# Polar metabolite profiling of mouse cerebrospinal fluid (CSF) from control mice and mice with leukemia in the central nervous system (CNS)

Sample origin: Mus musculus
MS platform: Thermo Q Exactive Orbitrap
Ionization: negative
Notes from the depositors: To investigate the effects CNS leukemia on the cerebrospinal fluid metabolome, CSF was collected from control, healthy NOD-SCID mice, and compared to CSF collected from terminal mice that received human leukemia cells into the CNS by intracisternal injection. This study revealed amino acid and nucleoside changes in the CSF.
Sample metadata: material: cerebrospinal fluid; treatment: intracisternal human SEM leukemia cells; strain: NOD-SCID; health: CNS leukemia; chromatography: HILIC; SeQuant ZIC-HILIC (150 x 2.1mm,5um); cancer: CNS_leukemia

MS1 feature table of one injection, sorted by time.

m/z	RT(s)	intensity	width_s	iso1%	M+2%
251.041	590	7.8e5	15	-	-
137.025	590	6.3e5	43	-	-
192.052	590	4.5e5	29	-	-
340.963	590	4.3e5	13	-	-
273.025	591	4.6e6	18	11	-
134.046	592	2.8e6	18	-	-
229.036	592	2.7e6	14	9	-
152.060	592	2.5e6	13	-	-
174.077	592	5.8e5	19	-	-
164.035	592	4.9e5	32	-	-
206.031	592	4.6e5	11	-	-
380.037	592	4.5e5	21	-	-
131.083	593	2.1e6	13	-	-
80.965	593	1.6e6	456	-	-
295.886	595	7.6e5	32	-	-
333.047	595	4.4e6	18	-	-
121.041	595	2.3e6	129	-	-
301.057	595	1.8e6	15	-	-
185.009	595	9.3e5	18	-	-
367.089	595	7.7e5	31	-	-
351.057	595	6.9e5	26	-	-
201.041	597	4.1e6	14	10	-
239.115	597	3.5e6	13	16	-
249.062	597	2.7e6	17	10	-
493.065	597	1.4e6	20	-	-
202.036	597	1.2e6	19	-	-
316.068	597	9.3e5	18	-	-
197.978	597	9.0e5	21	-	-
446.063	597	9.0e5	8	-	-
319.068	597	8.6e5	21	-	-
135.025	597	7.9e5	13	-	-
294.055	597	7.5e5	19	-	-
177.004	597	7.0e5	41	-	-
191.028	597	5.3e5	10	-	-
478.073	597	5.0e5	11	-	-
541.997	597	5.0e5	18	-	-
390.049	597	4.6e5	29	-	-
266.060	597	4.5e5	6	-	-
475.054	597	4.5e5	19	-	-
247.094	597	4.4e5	11	-	-
447.059	598	3.2e6	11	18	-
379.033	598	2.5e6	34	-	-
377.018	598	1.3e6	14	6	-
362.054	598	1.1e6	10	-	-
272.041	598	1.1e6	24	-	-
344.063	598	5.4e5	7	-	-
505.065	598	5.2e5	24	-	-
133.041	598	5.0e5	35	-	-
418.044	598	4.4e5	13	-	-
477.070	599	2.3e6	13	-	-
405.030	599	1.6e6	14	19	-
144.030	600	1.3e6	99	-	-
188.057	600	1.3e6	13	-	-
72.993	600	9.1e5	19	-	-
374.054	600	6.7e5	22	-	-
476.073	600	5.6e5	14	-	-
193.062	600	4.3e5	26	-	-
425.004	601	3.5e6	11	17	5
503.056	601	2.4e6	14	27	9
118.999	601	2.1e6	18	-	-
137.041	601	2.1e6	13	-	-
321.083	601	1.4e6	35	-	-
213.002	601	1.2e6	14	-	-
232.046	601	1.1e6	16	-	-
502.981	601	1.0e6	11	-	-
294.994	601	8.3e5	14	-	-
381.105	601	7.6e5	35	-	-
319.079	601	6.6e5	24	-	-
599.020	601	6.1e5	8	-	-
230.031	601	5.8e5	11	-	-
508.054	601	5.4e5	13	-	-
405.017	601	4.6e5	11	-	-
406.993	601	4.5e5	12	-	-
251.052	603	1.9e6	19	-	-
75.011	603	7.8e5	10	-	-
132.030	603	7.3e5	16	-	-
453.089	603	6.2e5	20	31	-
246.062	603	5.8e5	28	-	-
304.061	603	5.2e5	13	-	-
156.001	603	4.1e5	14	-	-
307.067	605	1.9e6	34	-	-
332.063	605	1.1e6	18	-	-
191.029	605	5.2e5	13	-	-
152.996	605	4.9e5	16	-	-
461.075	605	4.1e5	14	-	-
168.030	605	4.0e5	14	-	-
126.020	606	2.2e6	118	-	-
364.070	606	1.8e6	14	39	-
257.982	606	9.3e5	3	-	-
259.057	606	6.0e5	13	-	-
399.058	606	4.8e5	13	-	-
469.084	606	4.4e5	16	-	-
102.020	606	4.3e5	16	-	-
100.987	606	4.2e5	6	-	-
337.106	606	4.1e5	10	-	-
261.062	607	4.9e6	20	12	-
395.969	607	3.7e6	4	-	-
297.026	607	2.5e6	13	21	-
439.110	607	2.2e6	27	17	-
307.031	607	1.2e6	11	-	-
361.042	607	1.1e6	20	-	-
398.055	607	1.0e6	11	-	-
437.084	607	9.5e5	13	-	-
465.089	607	8.7e5	16	-	-
221.030	608	2.1e6	14	-	-
213.982	608	1.9e6	94	-	-
198.041	608	1.8e6	16	-	-
212.020	608	1.7e6	13	-	-
181.014	608	1.1e6	24	-	-
329.052	608	1.0e6	16	-	-
415.053	608	7.9e5	20	-	-
458.041	608	7.9e5	14	12	-
197.979	608	7.6e5	16	-	-
201.004	608	6.8e5	13	-	-
228.052	608	6.5e5	15	-	-
186.038	608	5.9e5	10	-	-
176.057	608	5.4e5	13	-	-
166.015	608	4.6e5	22	-	-
268.030	608	4.0e5	18	-	-
237.125	608	4.0e5	32	-	-
378.105	608	4.0e5	24	-	-
291.084	609	2.5e6	13	11	-
387.058	609	1.3e6	33	-	-
403.052	609	1.0e6	18	6	-
185.046	609	4.0e5	13	-	-
223.046	611	2.4e6	11	-	-
289.057	611	1.7e6	19	12	-
197.978	611	7.5e5	21	-	-
225.004	611	5.1e5	13	-	-
390.105	611	4.2e5	18	-	-
359.063	613	1.4e6	18	-	-
262.057	613	1.1e6	15	-	-
303.036	613	1.1e6	22	-	-
357.047	613	1.0e6	22	-	-
419.084	613	8.1e5	21	-	-
371.047	613	7.6e5	20	-	-
225.041	613	5.2e5	14	-	-
290.052	614	5.3e5	21	-	-
226.036	614	5.2e5	19	-	-
205.036	614	5.9e5	14	-	-
203.068	614	4.1e5	10	-	-
210.029	616	3.9e6	11	-	-
274.105	616	1.7e6	11	-	-
189.052	616	1.5e6	40	-	-
382.080	616	1.2e6	11	8	-
355.052	616	9.5e5	14	-	-
191.010	616	8.7e5	11	-	-
129.014	616	6.6e5	11	-	-
228.015	616	5.2e5	10	-	-
125.995	616	4.6e5	6	-	-
234.062	616	4.1e5	11	-	-
127.999	617	2.5e6	72	-	-
141.020	617	2.0e6	86	-	-
276.073	617	8.0e5	25	-	-
353.073	617	6.1e5	8	-	-
458.903	617	5.2e5	20	-	-
78.959	617	5.1e5	13	-	-
404.084	617	4.1e5	6	-	-
417.068	617	4.1e5	32	-	-
289.020	618	5.1e5	12	-	-
418.044	618	4.1e5	10	-	-
317.016	618	4.0e5	13	-	-
337.041	619	1.7e6	19	-	-
380.052	619	1.4e6	10	-	-
231.015	619	1.2e6	11	-	-
130.015	619	7.3e5	92	-	-
291.053	619	7.1e5	10	-	-
222.062	619	6.9e5	10	-	-
100.988	619	6.7e5	11	-	-
363.069	619	6.0e5	11	-	-
177.041	619	5.8e5	40	-	-
133.041	619	5.1e5	10	-	-
333.019	619	4.6e5	5	-	-
307.011	619	4.5e5	13	-	-
255.015	619	4.5e5	5	-	-
383.066	619	4.2e5	8	-	-
361.019	620	5.1e5	11	-	-
425.004	621	2.5e6	13	19	-
166.044	621	1.5e6	22	-	-
393.038	621	1.2e6	12	-	-
397.044	621	1.1e6	15	-	-
110.991	621	7.5e5	11	-	-
383.063	621	7.3e5	6	-	-
347.044	621	7.0e5	12	-	-
511.075	621	6.6e5	13	-	-
382.053	621	6.3e5	11	-	-
243.015	621	5.7e5	8	-	-
146.982	621	4.4e5	14	-	-
277.020	621	4.2e5	13	-	-
586.994	622	4.0e6	5	26	-
259.985	622	1.7e6	5	-	-
605.005	622	8.6e5	5	-	-
231.051	622	3.2e6	13	14	-
443.015	622	2.2e6	13	14	-
147.036	622	9.8e5	6	-	-
599.021	622	8.5e5	4	55	-
502.981	622	7.1e5	12	-	-
95.980	622	6.3e5	84	-	-
350.073	622	5.6e5	22	-	-
436.055	622	5.3e5	13	-	-
219.034	622	4.7e5	22	-	-
152.981	624	2.5e6	8	-	-
602.988	624	2.3e6	5	14	-
364.992	624	2.3e6	5	-	-
353.054	624	2.0e6	10	-	-
441.051	624	2.0e6	4	17	-
423.040	624	1.9e6	7	-	-
426.938	624	1.8e6	4	-	-
191.029	624	1.7e6	17	-	-
276.988	624	1.6e6	5	-	-
350.976	624	1.6e6	5	-	-
362.994	624	1.4e6	4	-	-
275.013	624	1.3e6	3	-	-
100.012	624	1.3e6	13	-	-
394.992	624	1.3e6	6	-	-
157.014	624	1.3e6	35	-	-
343.029	624	1.1e6	4	-	-
405.030	624	1.0e6	3	-	-
217.016	624	9.9e5	14	-	-
191.027	624	9.8e5	19	-	-
129.023	624	9.0e5	10	-	-
520.991	624	8.1e5	12	26	-
336.066	624	7.8e5	11	-	-
281.028	624	6.6e5	6	-	-
352.058	624	6.2e5	3	-	-
299.041	624	5.1e5	19	-	-
179.046	624	5.1e5	14	-	-
364.058	624	4.6e5	8	-	-
191.090	624	4.5e5	6	-	-
251.041	624	4.4e5	8	-	-
449.075	624	4.4e5	6	-	-
461.024	624	4.1e5	11	-	-
392.037	625	4.1e6	15	-	-
129.014	625	2.0e6	10	-	-
130.999	625	2.0e6	25	-	-
129.024	625	1.7e6	21	-	-
147.024	625	1.3e6	13	-	-
114.020	625	1.3e6	13	-	-
617.033	625	8.2e5	12	27	-
635.043	625	6.3e5	10	16	-
539.002	625	5.3e5	5	-	-
189.041	625	4.9e5	6	-	-
147.077	625	4.0e5	6	-	-
440.999	627	4.0e6	13	-	-
129.015	627	2.0e6	10	-	-
191.012	627	1.9e6	16	-	-
98.025	627	1.7e6	37	-	-
211.025	627	5.7e5	10	-	-
315.036	627	5.6e5	27	-	-
289.001	627	5.2e5	14	-	-
439.035	627	5.1e5	5	-	-
170.046	627	5.0e5	27	-	-
279.036	627	4.9e5	5	-	-
190.950	627	4.4e5	13	-	-
536.986	627	4.1e5	14	-	-
633.028	628	9.3e5	12	-	-
131.024	628	2.4e6	21	-	-
422.989	628	1.6e6	12	24	-
189.021	628	1.3e6	17	-	-
615.017	628	1.2e6	12	36	-
208.046	628	1.0e6	19	-	-
421.024	628	1.0e6	15	-	-
518.975	628	7.7e5	13	17	-
459.009	628	6.3e5	10	38	-
346.079	628	6.3e5	12	-	-
181.062	628	5.1e5	10	-	-
319.048	628	4.0e5	17	-	-
316.068	630	2.2e6	16	-	-
183.007	630	3.6e6	25	-	-
165.029	630	2.0e6	16	-	-
341.073	630	2.0e6	21	-	-
185.004	630	1.2e6	29	-	-
164.996	630	9.6e5	17	-	-
137.035	630	7.4e5	10	-	-
649.022	630	7.3e5	9	20	-
437.006	630	6.8e5	8	-	-
128.980	630	6.7e5	17	-	-
442.001	630	6.3e5	10	-	-
509.059	630	6.0e5	16	-	-
194.046	630	5.8e5	37	-	-
127.051	630	5.0e5	21	-	-
77.013	630	5.0e5	13	-	-
647.006	631	6.4e5	8	22	-
73.030	632	4.8e6	21	-	-
631.012	632	1.3e6	10	31	-
163.017	632	1.2e6	11	-	-
99.056	632	9.5e5	24	-	-
163.051	632	7.9e5	33	-	-
84.045	632	6.7e5	8	-	-
423.053	632	6.4e5	10	-	-
129.058	632	6.1e5	22	-	-
162.969	632	4.7e5	11	-	-
213.041	632	4.5e5	8	-	-
155.018	632	4.2e5	11	-	-
438.983	633	3.1e6	10	20	-
456.993	633	1.6e6	10	15	15
534.970	633	6.8e5	10	40	-
379.033	633	5.0e6	17	-	-
110.025	633	4.4e6	43	-	-
453.994	633	3.6e6	10	17	-
118.999	633	3.0e6	14	-	-
320.063	633	2.7e6	51	15	-
437.019	633	2.7e6	10	-	-
378.037	633	1.5e6	15	-	-
114.020	633	1.4e6	14	-	-
163.018	633	1.3e6	10	-	-
100.012	633	1.2e6	13	-	-
101.044	633	1.1e6	27	-	-
184.062	633	1.0e6	22	-	-
166.051	633	8.7e5	30	-	-
530.100	633	5.1e5	11	-	-
125.002	633	4.7e5	6	-	-
243.063	633	4.6e5	5	-	-
230.067	633	4.6e5	8	-	-
135.056	635	3.5e6	43	-	-
233.011	635	1.7e6	14	-	-
118.051	635	1.1e6	46	-	-
260.041	635	7.8e5	13	-	-
247.031	635	7.5e5	8	-	-
137.036	635	6.5e5	6	-	-
239.017	635	6.1e5	8	-	-
369.047	635	5.7e5	14	-	-
310.989	635	5.3e5	10	-	-
325.078	636	3.5e6	10	13	-
302.052	636	2.5e6	16	-	-
228.997	636	2.1e6	9	-	-
602.988	636	1.5e6	5	-	-
257.982	636	1.1e6	3	-	-
197.996	636	6.9e5	14	-	-
426.937	636	5.8e5	4	-	-
285.026	636	5.0e5	16	-	-
287.041	636	4.0e5	11	-	-
257.031	638	1.8e6	13	-	-
251.041	638	8.4e5	24	-	-
444.060	638	8.3e5	8	28	-
241.036	638	5.8e5	10	-	-
463.054	638	5.4e5	13	-	-
223.025	638	5.1e5	13	-	-
391.100	638	4.6e5	10	-	-
156.030	638	4.2e5	10	-	-
307.068	640	2.6e6	13	11	-
140.012	640	2.6e6	14	-	-
184.025	640	1.6e6	13	-	-
426.983	640	1.4e6	6	21	-
436.976	640	1.3e6	14	20	-
242.031	640	1.3e6	12	-	-
129.026	640	8.6e5	6	-	-
380.037	640	7.3e5	15	-	-
371.026	640	6.8e5	6	-	-
393.039	640	5.9e5	8	-	-
160.062	640	5.3e5	11	-	-
303.055	640	4.3e5	8	-	-
115.040	640	4.3e5	6	-	-
410.988	641	9.9e5	8	-	-
228.052	641	2.5e6	14	-	-
232.046	641	9.5e5	12	-	-
205.036	641	8.1e5	14	-	-
408.972	641	7.5e5	16	-	-
76.970	641	7.3e5	111	-	-
458.040	641	4.7e5	10	-	-
312.094	641	4.0e5	18	-	-
72.009	641	4.0e5	17	-	-
168.030	641	4.0e5	10	-	-
385.027	642	3.0e6	10	-	-
387.042	642	1.6e6	9	13	-
460.900	642	4.4e5	19	-	-
369.032	643	3.4e6	8	14	-
396.972	643	2.0e6	18	-	-
129.039	643	1.3e6	103	-	-
320.031	643	8.7e5	21	-	-
203.001	643	8.4e5	19	-	-
286.920	643	5.4e5	14	-	-
151.994	643	5.0e5	21	-	-
392.986	643	4.7e5	12	-	-
133.041	643	4.1e5	8	-	-
393.047	643	4.1e5	13	-	-
350.976	643	4.0e5	6	-	-
172.025	644	1.3e6	25	-	-
198.986	644	1.3e6	22	-	-
86.025	644	1.3e6	27	-	-
337.041	644	1.3e6	16	-	-
142.981	644	1.1e6	30	-	-
105.048	644	9.1e5	19	-	-
274.981	644	9.0e5	14	-	-
131.016	644	7.7e5	14	-	-
154.051	644	5.8e5	8	-	-
280.978	644	5.6e5	13	-	-
166.015	644	5.1e5	19	-	-
130.051	644	4.6e5	24	-	-
349.041	644	4.3e5	16	-	-
295.886	644	4.3e5	13	-	-
474.949	644	4.0e5	10	-	-
247.027	646	2.9e6	13	6	-
219.032	646	2.9e6	14	-	-
407.084	646	2.5e6	21	17	-
376.999	646	7.9e5	14	-	-
246.030	646	6.1e5	12	-	-
90.752	646	5.1e5	14	-	-
193.062	646	4.8e5	38	-	-
556.974	646	4.8e5	13	-	-
